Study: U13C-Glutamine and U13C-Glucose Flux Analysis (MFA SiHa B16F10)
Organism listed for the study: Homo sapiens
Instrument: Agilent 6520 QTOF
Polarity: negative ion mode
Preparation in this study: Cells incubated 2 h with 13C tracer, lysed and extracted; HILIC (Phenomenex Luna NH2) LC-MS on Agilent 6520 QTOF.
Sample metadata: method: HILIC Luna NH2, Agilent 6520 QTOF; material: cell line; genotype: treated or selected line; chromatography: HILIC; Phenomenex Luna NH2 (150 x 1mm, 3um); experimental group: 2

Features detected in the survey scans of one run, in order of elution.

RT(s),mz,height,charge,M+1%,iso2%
592,210.930,2.9e3,-,-,-
592,232.923,2.7e3,-,-,-
592,259.920,2.4e3,-,-,-
592,332.093,2.1e3,-,-,-
592,346.092,1.4e3,-,-,-
592,375.135,1.1e3,-,-,-
592,519.109,1.1e3,-,-,-
592,422.122,1.1e3,-,-,-
593,339.039,1.4e3,-,-,-
593,326.030,1.3e3,-,-,-
594,423.175,1.8e3,-,-,-
594,336.897,1.8e3,1,28,-
594,364.125,1.6e3,-,-,-
594,422.110,1.3e3,-,-,-
594,374.136,1.3e3,-,-,-
595,373.127,1.5e3,-,-,-
595,402.134,1.4e3,-,-,-
595,262.059,1.4e3,-,-,-
595,195.033,1.3e3,-,-,-
595,329.151,1.3e3,-,-,-
595,315.117,1.3e3,-,-,-
595,313.094,1.2e3,-,-,-
596,368.245,1.5e3,-,-,-
596,402.139,1.4e3,-,-,-
596,395.968,1.2e3,-,-,-
597,304.073,2.5e3,-,-,-
597,317.096,1.8e3,-,-,-
597,390.122,1.7e3,-,-,-
597,392.959,1.2e3,-,-,-
597,286.923,1.1e3,-,-,-
598,309.082,2.4e3,-,-,-
598,235.071,1.2e3,-,-,-
599,226.027,2.1e3,-,-,-
599,294.081,1.3e3,-,-,-
599,182.053,1.2e3,-,-,-
600,298.989,3.0e3,-,-,-
600,352.129,2.4e3,-,-,-
600,323.091,1.4e3,-,-,-
600,161.995,1.3e3,-,-,-
600,311.089,1.3e3,-,-,-
